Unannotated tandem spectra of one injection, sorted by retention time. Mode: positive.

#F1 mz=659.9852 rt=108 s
339.183 | 3506
340.188 | 1368
341.162 | 1144
341.200 | 9999
342.202 | 3203
343.180 | 967
343.214 | 2680
355.181 | 1709
357.192 | 3103
359.207 | 1008

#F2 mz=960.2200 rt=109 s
337.167 | 474
339.183 | 8744
340.186 | 2451
341.198 | 7865
342.201 | 1272
343.211 | 944
357.189 | 663
358.202 | 525
644.010 | 9999
645.018 | 1620

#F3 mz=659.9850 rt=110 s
327.214 | 822
339.184 | 3637
341.197 | 9999
342.202 | 2109
343.180 | 688
343.217 | 2084
345.221 | 775
355.182 | 2278
356.184 | 684
357.193 | 3174

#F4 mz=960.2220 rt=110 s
339.182 | 7035
340.191 | 2951
341.197 | 8808
342.202 | 1510
343.179 | 536
343.216 | 712
622.032 | 654
644.010 | 9999
645.013 | 1869
646.000 | 536

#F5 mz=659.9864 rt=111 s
325.201 | 1060
327.222 | 1158
339.182 | 2981
341.199 | 9999
342.205 | 2252
343.179 | 1315
343.210 | 2071
355.183 | 2384
356.182 | 1006
357.195 | 2364

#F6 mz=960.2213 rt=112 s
325.199 | 792
339.183 | 7026
340.189 | 2124
341.199 | 8276
342.201 | 918
343.213 | 1158
355.178 | 720
357.201 | 834
644.012 | 9999
645.004 | 708

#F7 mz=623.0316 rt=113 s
331.944 | 1068
393.963 | 2103
413.971 | 1519
415.967 | 1314
455.983 | 2084
475.991 | 2037
477.985 | 3465
540.004 | 9528
558.015 | 3145
623.032 | 9999

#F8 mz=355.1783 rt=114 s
142.053 | 503
147.053 | 589
215.090 | 450
232.922 | 450
337.164 | 1124
339.187 | 688
353.169 | 1236
355.179 | 9999

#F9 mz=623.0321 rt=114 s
331.944 | 1021
393.963 | 1920
413.971 | 1027
415.966 | 988
455.982 | 1769
475.990 | 1839
477.986 | 3047
540.004 | 8095
558.015 | 2652
623.032 | 9999

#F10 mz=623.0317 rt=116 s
393.963 | 1827
413.971 | 1060
415.965 | 1070
455.982 | 1527
475.988 | 1662
477.985 | 2830
540.005 | 7536
541.008 | 904
558.014 | 2358
623.032 | 9999

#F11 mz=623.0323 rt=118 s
331.944 | 1039
393.962 | 2138
413.972 | 1347
415.966 | 1156
455.982 | 1709
475.990 | 1727
477.985 | 2992
540.004 | 9052
558.015 | 2797
623.032 | 9999

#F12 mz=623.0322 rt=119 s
393.963 | 2316
413.970 | 1470
415.967 | 1411
455.983 | 1849
475.990 | 2181
477.984 | 3557
540.004 | 8931
541.006 | 1149
558.015 | 3098
623.031 | 9999

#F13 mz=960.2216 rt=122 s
337.166 | 922
339.183 | 7250
340.188 | 2237
341.198 | 7275
342.203 | 1388
357.193 | 638
358.197 | 600
373.190 | 638
644.010 | 9999
645.017 | 1728

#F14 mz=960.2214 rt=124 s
325.210 | 449
337.176 | 531
339.186 | 6396
340.185 | 1626
341.198 | 5834
342.201 | 1000
343.180 | 543
622.020 | 667
644.012 | 9999
645.010 | 1440

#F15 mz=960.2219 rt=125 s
337.171 | 713
339.184 | 6005
340.187 | 1163
341.198 | 6264
342.201 | 1842
343.178 | 435
343.213 | 702
357.196 | 542
644.010 | 9999
645.016 | 1548

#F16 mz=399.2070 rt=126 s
82.979 | 134
115.932 | 157
119.058 | 113
133.944 | 211
145.080 | 189
339.183 | 2197
340.187 | 586
341.196 | 319
375.946 | 141
399.207 | 9999

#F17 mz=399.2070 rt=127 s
339.183 | 1822
340.186 | 345
341.198 | 68
399.207 | 9999

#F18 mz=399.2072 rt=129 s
115.931 | 190
133.942 | 63
339.183 | 1871
340.187 | 429
341.199 | 110
357.195 | 66
359.184 | 58
397.186 | 77
399.207 | 9999

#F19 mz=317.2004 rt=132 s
105.039 | 7719
107.056 | 5341
119.058 | 6367
133.075 | 8266
143.060 | 5346
145.077 | 9999
147.093 | 6337
159.094 | 5024
169.079 | 5327
183.096 | 5278

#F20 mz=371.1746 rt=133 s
146.044 | 606
198.082 | 3315
230.074 | 1431
247.917 | 712
296.126 | 9999
297.136 | 830
297.978 | 656
355.942 | 892
369.196 | 679
371.174 | 1980

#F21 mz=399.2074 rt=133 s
109.071 | 489
115.931 | 1096
133.943 | 745
141.046 | 511
206.907 | 580
339.187 | 3986
357.188 | 521
367.144 | 1820
397.191 | 628
399.208 | 9999

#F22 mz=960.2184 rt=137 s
325.206 | 550
339.183 | 8705
340.190 | 1511
341.199 | 8119
342.200 | 1143
343.211 | 603
345.223 | 387
357.196 | 712
644.013 | 9999
645.009 | 1693

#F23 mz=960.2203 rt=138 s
339.184 | 9340
340.189 | 2021
341.198 | 7109
342.201 | 1517
343.220 | 922
357.191 | 965
358.195 | 558
622.035 | 997
644.012 | 9999
645.007 | 2119

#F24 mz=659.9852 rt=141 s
325.202 | 947
339.182 | 2746
340.184 | 1248
341.198 | 9999
342.204 | 4350
343.177 | 1510
345.154 | 1571
345.232 | 942
355.179 | 2834
357.195 | 3999

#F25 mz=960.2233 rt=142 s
325.204 | 931
337.170 | 316
339.184 | 5698
340.182 | 1058
341.198 | 7958
342.204 | 1288
343.216 | 827
357.196 | 850
644.013 | 9999
645.019 | 967

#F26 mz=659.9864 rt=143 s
325.203 | 1719
339.182 | 4091
340.183 | 1937
341.199 | 9999
342.202 | 2240
343.213 | 2215
355.181 | 1095
356.181 | 1059
357.195 | 4545
359.212 | 1659

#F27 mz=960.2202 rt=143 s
325.213 | 553
339.183 | 6498
340.184 | 669
341.198 | 7602
342.202 | 1256
343.209 | 890
357.197 | 1203
622.030 | 553
644.013 | 9999
645.011 | 1261

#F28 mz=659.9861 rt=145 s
325.205 | 2536
327.220 | 2381
339.182 | 3960
340.188 | 1487
341.199 | 9999
342.205 | 1396
343.211 | 2165
345.232 | 1846
355.179 | 1424
357.196 | 5986

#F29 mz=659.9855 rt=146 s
325.200 | 1252
339.185 | 2418
341.198 | 9999
342.202 | 2059
343.180 | 864
343.212 | 2149
344.215 | 911
355.177 | 1014
356.184 | 872
357.194 | 3703

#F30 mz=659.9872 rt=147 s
339.183 | 1875
340.195 | 881
341.199 | 9999
342.204 | 1955
343.214 | 3069
345.229 | 606
355.179 | 2802
356.177 | 606
357.197 | 2756
622.033 | 644

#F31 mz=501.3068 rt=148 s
156.057 | 4616
157.059 | 315
185.086 | 9999
186.090 | 1190
501.303 | 465

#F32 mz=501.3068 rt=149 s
129.043 | 329
156.057 | 5039
157.061 | 323
158.070 | 260
185.087 | 9999
186.089 | 1008
188.896 | 242
306.878 | 269
355.175 | 359
486.320 | 365

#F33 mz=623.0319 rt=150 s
331.943 | 1074
393.963 | 1916
413.971 | 1390
415.966 | 1079
455.983 | 1737
475.989 | 1982
477.986 | 3405
540.005 | 9517
558.016 | 2936
623.032 | 9999

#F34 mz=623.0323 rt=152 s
331.944 | 1252
393.964 | 1910
413.970 | 1414
415.966 | 1249
455.981 | 1646
475.991 | 1999
477.985 | 3191
540.004 | 9027
558.016 | 2768
623.033 | 9999

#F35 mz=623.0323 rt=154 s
331.942 | 1029
393.963 | 2270
413.970 | 1183
415.966 | 1213
455.983 | 1716
475.989 | 2280
477.985 | 3148
540.004 | 8910
558.015 | 2797
623.031 | 9999

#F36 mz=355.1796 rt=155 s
84.927 | 434
147.092 | 428
149.108 | 543
231.073 | 412
255.074 | 379
337.168 | 384
339.182 | 363
353.164 | 593
355.179 | 9999

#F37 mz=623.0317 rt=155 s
331.944 | 1054
393.963 | 2350
413.970 | 1390
415.966 | 1197
455.983 | 1999
475.989 | 1989
477.985 | 3071
540.004 | 8990
558.015 | 2676
623.031 | 9999

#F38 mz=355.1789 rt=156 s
105.039 | 471
131.059 | 558
157.075 | 335
159.095 | 390
160.901 | 446
218.071 | 365
330.904 | 375
339.182 | 1212
353.164 | 629
355.178 | 9999

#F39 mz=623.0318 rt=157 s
331.943 | 1039
393.963 | 1701
413.970 | 1195
455.982 | 1515
475.990 | 1735
477.985 | 3136
540.004 | 7701
541.007 | 1005
558.015 | 2545
623.031 | 9999

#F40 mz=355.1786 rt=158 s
107.055 | 836
130.976 | 483
147.094 | 421
181.071 | 433
217.021 | 464
297.178 | 588
337.170 | 687
339.186 | 1721
353.160 | 854
355.179 | 9999

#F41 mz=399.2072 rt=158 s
115.931 | 535
121.072 | 135
130.975 | 157
133.943 | 213
145.079 | 134
339.182 | 2368
340.186 | 577
341.195 | 357
381.194 | 143
399.207 | 9999

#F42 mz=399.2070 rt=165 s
131.060 | 127
133.073 | 117
143.064 | 97
173.112 | 111
303.146 | 255
339.183 | 1193
340.187 | 118
341.192 | 239
391.173 | 116
399.207 | 9999

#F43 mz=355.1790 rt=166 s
130.974 | 603
145.076 | 522
161.070 | 510
163.090 | 423
183.093 | 678
214.931 | 441
233.098 | 615
337.170 | 707
353.164 | 475
355.180 | 9999

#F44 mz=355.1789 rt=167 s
119.058 | 529
175.090 | 568
183.098 | 529
189.071 | 602
199.131 | 709
337.041 | 548
337.166 | 2428
338.171 | 602
339.182 | 782
355.178 | 9999

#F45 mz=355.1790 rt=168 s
84.926 | 624
121.074 | 454
172.065 | 476
183.095 | 493
185.115 | 498
220.916 | 706
337.165 | 991
338.171 | 482
339.182 | 1401
355.179 | 9999

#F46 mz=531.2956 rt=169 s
136.085 | 1975
234.133 | 2392
235.135 | 1291
236.147 | 1025
413.236 | 905
431.241 | 1215
513.285 | 4399
514.286 | 1784
515.283 | 2842
531.295 | 9999

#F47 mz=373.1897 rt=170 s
145.038 | 1204
145.078 | 1097
147.090 | 1179
297.978 | 1393
331.948 | 999
355.175 | 2080
356.183 | 1409
371.174 | 3940
371.210 | 2334
373.190 | 9999

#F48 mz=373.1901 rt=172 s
145.079 | 569
149.072 | 381
157.081 | 388
165.070 | 456
213.110 | 426
247.915 | 637
337.162 | 441
355.181 | 2888
371.178 | 2040
373.190 | 9999

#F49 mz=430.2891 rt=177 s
112.082 | 583
133.075 | 313
150.101 | 343
162.106 | 468
164.120 | 413
326.274 | 507
327.277 | 341
370.266 | 2129
371.266 | 441
430.290 | 9999

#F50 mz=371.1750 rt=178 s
247.917 | 1581
295.115 | 2648
339.145 | 4769
339.186 | 1595
353.165 | 2039
353.952 | 2053
355.942 | 1831
369.160 | 2303
369.197 | 3370
371.174 | 9999

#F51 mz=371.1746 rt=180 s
58.924 | 628
259.117 | 752
295.154 | 395
313.128 | 845
331.933 | 423
353.157 | 395
355.179 | 958
369.162 | 733
369.193 | 1279
371.173 | 9999

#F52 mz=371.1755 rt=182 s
91.023 | 421
95.053 | 560
120.951 | 753
247.913 | 711
337.168 | 400
341.161 | 400
355.184 | 753
369.160 | 1384
369.200 | 817
371.174 | 9999

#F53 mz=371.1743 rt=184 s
146.036 | 1043
268.927 | 757
297.976 | 993
324.187 | 743
341.166 | 1636
352.184 | 1150
353.173 | 1078
369.159 | 9999
369.193 | 2978
371.176 | 4470

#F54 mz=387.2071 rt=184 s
105.039 | 660
135.057 | 660
159.092 | 847
177.132 | 550
293.090 | 530
308.863 | 556
359.178 | 576
385.153 | 1553
385.192 | 1649
387.207 | 9999

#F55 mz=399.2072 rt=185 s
151.959 | 247
220.912 | 263
329.939 | 247
339.183 | 2035
340.182 | 488
341.192 | 451
358.197 | 269
373.960 | 357
397.188 | 945
399.207 | 9999

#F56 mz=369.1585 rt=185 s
119.057 | 633
124.062 | 426
133.073 | 420
175.126 | 426
247.918 | 616
271.909 | 504
309.948 | 690
335.167 | 465
355.948 | 773
369.158 | 9999

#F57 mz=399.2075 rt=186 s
115.932 | 1172
133.945 | 464
144.057 | 643
329.166 | 364
339.187 | 1705
340.189 | 1052
341.197 | 903
357.198 | 310
397.193 | 2705
399.207 | 9999

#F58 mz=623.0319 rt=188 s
393.964 | 1762
413.972 | 1257
415.966 | 1143
455.983 | 1625
475.989 | 1751
477.986 | 3202
540.004 | 8037
541.006 | 1119
558.014 | 2941
623.032 | 9999

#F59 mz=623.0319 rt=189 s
393.964 | 1833
413.971 | 1318
415.966 | 1083
455.981 | 1515
475.989 | 2018
477.985 | 3320
540.004 | 8326
541.007 | 1027
558.016 | 2915
623.032 | 9999

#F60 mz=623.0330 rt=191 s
331.945 | 991
393.964 | 1978
413.971 | 1076
415.966 | 1170
455.982 | 1656
475.990 | 1926
477.985 | 3344
540.004 | 9161
558.016 | 2789
623.032 | 9999

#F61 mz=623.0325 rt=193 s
331.944 | 1020
393.963 | 1973
413.970 | 1264
415.965 | 1184
455.983 | 1519
475.990 | 1725
477.985 | 3171
540.004 | 7870
558.015 | 2931
623.031 | 9999

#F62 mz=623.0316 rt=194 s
393.963 | 1959
413.969 | 1246
415.966 | 1301
455.982 | 1563
475.991 | 2007
477.985 | 3342
540.004 | 8559
541.008 | 1069
558.016 | 2707
623.032 | 9999

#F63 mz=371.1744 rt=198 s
93.036 | 1057
119.057 | 991
175.088 | 669
195.088 | 677
198.898 | 727
247.912 | 685
355.942 | 950
369.161 | 1247
369.191 | 1329
371.176 | 9999

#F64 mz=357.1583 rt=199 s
121.073 | 279
145.075 | 291
169.079 | 297
197.113 | 385
257.138 | 491
297.134 | 9999
298.137 | 1527
299.139 | 340
355.179 | 484
357.159 | 7792

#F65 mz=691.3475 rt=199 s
297.134 | 1970
298.137 | 339
355.179 | 346
357.158 | 9999
358.162 | 2248
359.165 | 233

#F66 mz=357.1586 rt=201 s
133.074 | 436
145.079 | 648
155.061 | 500
159.093 | 576
173.109 | 482
257.140 | 680
297.134 | 9999
298.137 | 1842
355.180 | 1543
357.159 | 9833

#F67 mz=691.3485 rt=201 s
297.135 | 2563
298.136 | 615
339.186 | 449
355.178 | 1853
356.183 | 388
357.159 | 9999
358.161 | 2221
358.200 | 562
359.208 | 601
373.190 | 947

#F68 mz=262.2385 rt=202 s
91.022 | 1014
93.039 | 1462
105.040 | 3008
107.057 | 1380
109.072 | 1302
119.057 | 2091
133.076 | 2805
147.092 | 2481
161.109 | 1864
262.239 | 9999

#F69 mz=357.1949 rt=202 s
131.059 | 1781
133.074 | 2054
143.059 | 1445
155.063 | 1477
157.079 | 1687
169.079 | 1452
297.133 | 6796
299.188 | 2492
355.180 | 5810
357.194 | 9999

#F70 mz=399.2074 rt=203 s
115.932 | 1188
133.945 | 905
163.087 | 956
247.913 | 659
339.183 | 2939
341.195 | 1514
355.168 | 731
357.158 | 615
397.186 | 804
399.205 | 9999

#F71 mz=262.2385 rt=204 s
81.037 | 2744
93.039 | 1644
105.040 | 1650
107.057 | 2285
119.057 | 3015
133.075 | 2219
135.089 | 963
147.094 | 1656
161.110 | 3200
262.238 | 9999

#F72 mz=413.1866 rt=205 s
133.075 | 421
185.111 | 559
309.167 | 1272
353.162 | 5756
354.170 | 1572
355.176 | 768
356.191 | 417
369.199 | 701
411.210 | 405
413.186 | 9999

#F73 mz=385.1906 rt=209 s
133.074 | 643
189.075 | 614
214.903 | 845
250.923 | 657
323.148 | 1192
341.197 | 1272
367.186 | 990
383.180 | 968
383.216 | 1069
385.191 | 9999

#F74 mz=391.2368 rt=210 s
105.041 | 771
133.074 | 1442
145.077 | 871
159.094 | 942
211.131 | 978
313.170 | 785
373.192 | 814
389.189 | 2198
389.218 | 1935
391.236 | 9999

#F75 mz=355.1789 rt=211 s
143.061 | 608
147.091 | 864
157.076 | 565
159.094 | 630
175.089 | 586
199.094 | 581
209.111 | 614
213.146 | 586
353.161 | 1206
355.178 | 9999

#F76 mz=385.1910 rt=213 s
93.040 | 467
119.055 | 331
133.075 | 475
147.093 | 317
185.114 | 331
325.207 | 399
341.201 | 487
343.214 | 270
367.180 | 710
385.191 | 9999

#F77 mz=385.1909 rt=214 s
107.060 | 314
109.073 | 382
173.113 | 356
276.878 | 323
301.790 | 485
325.199 | 333
341.190 | 475
357.192 | 462
383.171 | 369
385.190 | 9999

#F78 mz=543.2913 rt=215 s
355.152 | 388
397.195 | 502
483.268 | 4116
484.272 | 1500
485.284 | 1134
486.283 | 560
487.302 | 416
488.294 | 370
503.270 | 447
543.293 | 9999

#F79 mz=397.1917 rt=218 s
143.062 | 169
145.077 | 191
149.033 | 166
319.158 | 186
337.168 | 1503
338.172 | 281
339.145 | 299
339.184 | 342
379.184 | 556
397.192 | 9999

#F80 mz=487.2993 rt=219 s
107.056 | 498
121.071 | 210
135.054 | 239
137.034 | 1322
147.093 | 211
149.107 | 246
163.053 | 226
191.051 | 772
485.285 | 3562
487.299 | 9999

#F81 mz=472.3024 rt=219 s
152.044 | 345
249.203 | 740
251.184 | 463
337.259 | 614
392.307 | 917
393.314 | 357
408.302 | 9999
409.306 | 3430
410.313 | 374
472.303 | 9501

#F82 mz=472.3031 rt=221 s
152.043 | 790
157.058 | 478
188.900 | 337
337.265 | 950
392.307 | 823
408.303 | 9999
409.306 | 1667
410.305 | 386
457.281 | 426
472.303 | 5092

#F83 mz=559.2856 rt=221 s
237.096 | 4836
315.109 | 9999
316.112 | 1926
377.222 | 773
481.249 | 2046
499.256 | 1143
527.273 | 783
541.273 | 2445
542.279 | 1825
559.287 | 2080

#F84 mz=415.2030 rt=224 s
131.059 | 428
133.074 | 408
159.094 | 470
311.187 | 933
337.168 | 1194
353.165 | 1193
355.179 | 9999
356.184 | 1737
413.188 | 1612
415.202 | 4958

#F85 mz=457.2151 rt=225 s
169.076 | 780
336.053 | 755
371.144 | 830
379.180 | 9999
380.182 | 1754
397.191 | 3132
398.198 | 773
439.206 | 3647
440.210 | 1390
457.216 | 4206

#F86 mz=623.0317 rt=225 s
393.963 | 1767
413.971 | 1179
415.967 | 1157
455.983 | 1474
475.990 | 1850
477.986 | 3150
540.005 | 7868
541.005 | 1065
558.013 | 2366
623.032 | 9999

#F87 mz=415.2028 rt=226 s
157.079 | 734
181.080 | 448
337.167 | 1271
353.167 | 1282
355.179 | 9999
356.184 | 1821
357.189 | 494
397.189 | 466
413.186 | 1836
415.202 | 5478

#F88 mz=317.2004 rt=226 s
93.039 | 5297
105.040 | 9999
107.056 | 7494
119.058 | 8783
131.059 | 8061
133.075 | 9853
145.076 | 7968
147.092 | 7284
161.074 | 8329
171.096 | 6625

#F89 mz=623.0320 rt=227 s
393.963 | 1880
413.972 | 1348
415.967 | 1198
455.984 | 1481
475.989 | 1962
477.985 | 3567
540.004 | 9012
541.009 | 1202
558.016 | 2908
623.032 | 9999

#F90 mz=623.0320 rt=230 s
393.963 | 1534
413.971 | 1022
415.968 | 1134
455.982 | 1488
475.990 | 1567
477.986 | 2962
540.005 | 7495
541.007 | 1008
558.015 | 2586
623.031 | 9999

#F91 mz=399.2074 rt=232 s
119.057 | 221
321.173 | 1017
337.168 | 393
339.183 | 1172
340.190 | 216
357.195 | 220
381.197 | 2020
382.197 | 377
397.187 | 288
399.207 | 9999

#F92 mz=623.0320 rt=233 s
331.944 | 1035
393.964 | 1893
413.970 | 1215
415.965 | 1175
455.983 | 1453
475.990 | 1816
477.985 | 3137
540.004 | 7743
558.016 | 2461
623.032 | 9999

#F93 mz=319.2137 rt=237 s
105.040 | 8720
107.056 | 6767
119.057 | 6982
133.075 | 8066
143.060 | 6606
145.077 | 6625
159.094 | 8676
197.114 | 6757
201.107 | 7099
319.214 | 9999

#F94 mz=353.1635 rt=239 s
119.060 | 1008
139.084 | 746
143.060 | 746
147.057 | 1238
157.077 | 753
161.076 | 912
165.072 | 651
171.095 | 709
181.080 | 1232
353.163 | 9999

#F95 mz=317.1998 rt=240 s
93.038 | 6318
105.040 | 9706
119.057 | 9999
131.059 | 7348
133.075 | 9608
145.077 | 9784
147.093 | 6611
159.093 | 6835
161.073 | 6147
169.080 | 7128

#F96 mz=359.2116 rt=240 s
131.059 | 4758
143.060 | 4956
145.077 | 4672
155.063 | 4982
157.078 | 8027
169.079 | 5761
181.080 | 4978
183.095 | 5146
197.113 | 9999
359.209 | 5180

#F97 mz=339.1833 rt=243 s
95.056 | 260
99.013 | 238
121.074 | 252
140.997 | 271
156.113 | 287
195.095 | 422
211.093 | 243
251.088 | 273
337.166 | 638
339.184 | 9999

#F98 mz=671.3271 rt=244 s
339.183 | 909
344.140 | 250
353.164 | 3132
354.164 | 545
355.178 | 3423
356.184 | 619
357.194 | 727
509.271 | 1077
510.272 | 304
671.325 | 9999

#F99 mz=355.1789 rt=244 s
133.075 | 1997
157.078 | 2425
159.093 | 1753
169.082 | 1972
171.095 | 1814
181.081 | 3049
197.114 | 2236
209.114 | 2058
353.165 | 4343
355.178 | 9999

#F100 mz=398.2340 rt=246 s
105.040 | 437
107.057 | 284
133.077 | 352
157.076 | 220
159.011 | 248
337.167 | 532
338.167 | 230
339.184 | 3703
340.184 | 632
398.235 | 9999

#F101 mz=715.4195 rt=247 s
337.169 | 299
339.183 | 9999
340.186 | 2186
341.196 | 497
381.195 | 627
397.191 | 4943
398.195 | 1230
399.207 | 6332
400.211 | 1809
401.220 | 1302

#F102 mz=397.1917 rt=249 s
159.056 | 308
161.073 | 305
181.082 | 342
195.101 | 398
321.172 | 349
337.170 | 962
339.182 | 2422
340.187 | 332
381.198 | 342
397.192 | 9999

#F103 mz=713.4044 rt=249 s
337.170 | 473
339.183 | 9999
340.188 | 2251
341.196 | 1079
353.163 | 895
397.192 | 6933
398.197 | 1450
399.206 | 2661
401.226 | 444
482.275 | 696

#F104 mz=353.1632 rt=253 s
96.995 | 422
105.041 | 485
130.974 | 1221
133.074 | 533
148.986 | 489
149.071 | 631
159.094 | 460
293.044 | 511
311.056 | 762
353.162 | 9999

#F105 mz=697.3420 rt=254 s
276.114 | 134
353.163 | 158
357.147 | 463
397.191 | 225
421.125 | 131
533.273 | 265
535.285 | 1058
536.291 | 236
695.328 | 1672
697.342 | 9999

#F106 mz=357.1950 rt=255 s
119.059 | 4460
130.976 | 7616
147.006 | 3884
148.988 | 4802
156.013 | 9999
181.082 | 3147
276.116 | 3125
315.154 | 4909
355.179 | 5776
357.194 | 6562

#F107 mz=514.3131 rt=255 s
357.147 | 505
379.274 | 687
388.275 | 559
390.291 | 3501
391.293 | 1200
450.314 | 8036
451.317 | 2292
452.275 | 856
454.288 | 1250
514.314 | 9999

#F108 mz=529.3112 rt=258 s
137.034 | 189
234.112 | 90
349.196 | 146
451.277 | 100
469.288 | 3850
470.292 | 1210
471.294 | 176
485.256 | 162
527.296 | 152
529.311 | 9999

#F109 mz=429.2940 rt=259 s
135.092 | 803
137.034 | 9999
138.038 | 810
163.051 | 861
175.054 | 2325
177.068 | 915
189.071 | 1933
201.072 | 1142
215.087 | 947
411.287 | 878

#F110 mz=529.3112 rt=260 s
331.185 | 287
349.195 | 710
466.261 | 385
467.272 | 348
469.288 | 3149
470.290 | 1085
485.253 | 264
526.285 | 1169
527.290 | 781
529.310 | 9999

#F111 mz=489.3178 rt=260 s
107.056 | 1019
121.072 | 907
123.089 | 924
135.092 | 1682
137.034 | 9999
138.038 | 756
175.054 | 1887
177.070 | 785
201.073 | 853
486.287 | 1545

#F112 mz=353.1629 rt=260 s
105.041 | 558
107.055 | 727
133.076 | 751
135.092 | 629
143.063 | 643
147.092 | 835
161.071 | 732
213.073 | 643
247.918 | 610
353.164 | 9999

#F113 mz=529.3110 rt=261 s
203.089 | 66
349.203 | 109
467.269 | 136
469.288 | 1283
470.292 | 342
511.304 | 242
512.302 | 103
526.281 | 95
527.294 | 436
529.311 | 9999

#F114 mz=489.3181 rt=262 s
95.054 | 1682
107.056 | 1125
133.075 | 1518
135.091 | 1327
137.034 | 9999
149.108 | 1100
175.055 | 1870
189.068 | 1305
217.177 | 1310
486.281 | 1406

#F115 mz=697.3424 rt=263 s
276.117 | 155
339.184 | 159
357.147 | 313
357.651 | 191
381.195 | 144
383.179 | 215
383.209 | 206
535.286 | 1118
536.288 | 296
697.342 | 9999

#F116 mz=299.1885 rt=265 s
133.075 | 5859
145.077 | 7382
155.062 | 6337
157.078 | 7856
159.094 | 5717
169.078 | 6630
183.096 | 8769
197.113 | 6274
253.180 | 6279
299.188 | 9999

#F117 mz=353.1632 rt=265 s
105.040 | 216
119.058 | 193
140.994 | 199
145.077 | 273
147.092 | 188
173.073 | 188
199.129 | 215
311.157 | 547
329.168 | 783
353.163 | 9999

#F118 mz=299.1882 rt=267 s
143.060 | 7543
145.076 | 9657
157.078 | 9730
159.093 | 7919
169.079 | 8402
183.096 | 9018
197.113 | 9013
215.125 | 7411
253.180 | 8232
299.189 | 9999

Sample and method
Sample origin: Sarcophyton glaucum
MS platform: maXis
Preparation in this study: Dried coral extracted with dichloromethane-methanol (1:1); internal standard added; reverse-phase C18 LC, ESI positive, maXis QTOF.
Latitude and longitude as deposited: 7.54 N, 134.47 E
Material: soft coral tissue, dried
Extract: dichloromethane-methanol (1:1)
Method: C18 reverse phase, ESI positive, maXis
Genotype: clade F
Title: Sarcophyton coral samples from Palau
